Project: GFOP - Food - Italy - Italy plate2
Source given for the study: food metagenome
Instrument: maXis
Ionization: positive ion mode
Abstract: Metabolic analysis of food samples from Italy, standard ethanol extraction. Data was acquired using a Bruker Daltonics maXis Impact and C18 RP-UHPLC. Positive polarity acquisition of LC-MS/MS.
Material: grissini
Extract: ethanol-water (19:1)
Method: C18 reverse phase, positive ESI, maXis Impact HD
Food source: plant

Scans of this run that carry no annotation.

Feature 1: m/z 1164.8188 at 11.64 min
s [over 25%]: m/z 309.280	1164.818
m [5 to 25%]: m/z 227.202	1110.057	1161.448	1161.764

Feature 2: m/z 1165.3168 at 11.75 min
s [over 25%]: m/z 1165.318
m [5 to 25%]: m/z 309.279	1110.061
w [up to 5%]: m/z 1110.424	1110.740	1162.780	1163.799

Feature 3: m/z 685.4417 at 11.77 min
s [over 25%]: m/z 685.437

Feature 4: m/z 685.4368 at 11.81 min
s [over 25%]: m/z 685.437

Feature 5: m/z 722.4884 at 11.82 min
s [over 25%]: m/z 685.437	686.438
m [5 to 25%]: m/z 495.266	551.331	552.331	607.387	663.452	664.456
w [up to 5%]: m/z 608.394

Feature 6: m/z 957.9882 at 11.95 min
s [over 25%]: m/z 957.987
m [5 to 25%]: m/z 309.276
w [up to 5%]: m/z 956.310

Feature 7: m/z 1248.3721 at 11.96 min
s [over 25%]: m/z 1248.374
m [5 to 25%]: m/z 307.261	309.278	1165.335	1245.379	1245.882	1246.372
w [up to 5%]: m/z 972.655	1164.806	1165.834	1244.863

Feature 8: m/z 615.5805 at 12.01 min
s [over 25%]: m/z 559.517	615.582
m [5 to 25%]: m/z 560.521
w [up to 5%]: m/z 561.523	613.428

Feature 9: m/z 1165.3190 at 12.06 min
s [over 25%]: m/z 1165.322
m [5 to 25%]: m/z 309.280
w [up to 5%]: m/z 310.280	1162.348

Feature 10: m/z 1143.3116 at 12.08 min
s [over 25%]: m/z 1143.309
m [5 to 25%]: m/z 309.277	1139.760	1140.096	1140.428	1140.778	1141.097	1141.416
w [up to 5%]: m/z 227.202	310.281	1095.387	1125.090	1139.086	1139.422	1140.271	1141.285	1141.777

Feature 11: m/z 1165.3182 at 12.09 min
s [over 25%]: m/z 1165.318
m [5 to 25%]: m/z 309.280
w [up to 5%]: m/z 227.202	295.893	1161.781	1162.118

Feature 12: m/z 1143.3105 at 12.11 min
s [over 25%]: m/z 1143.307
m [5 to 25%]: m/z 309.280	1140.429	1140.762	1141.106
w [up to 5%]: m/z 227.198	310.282	1139.093	1139.290	1139.422	1139.751	1140.093	1140.318	1141.437	1141.777
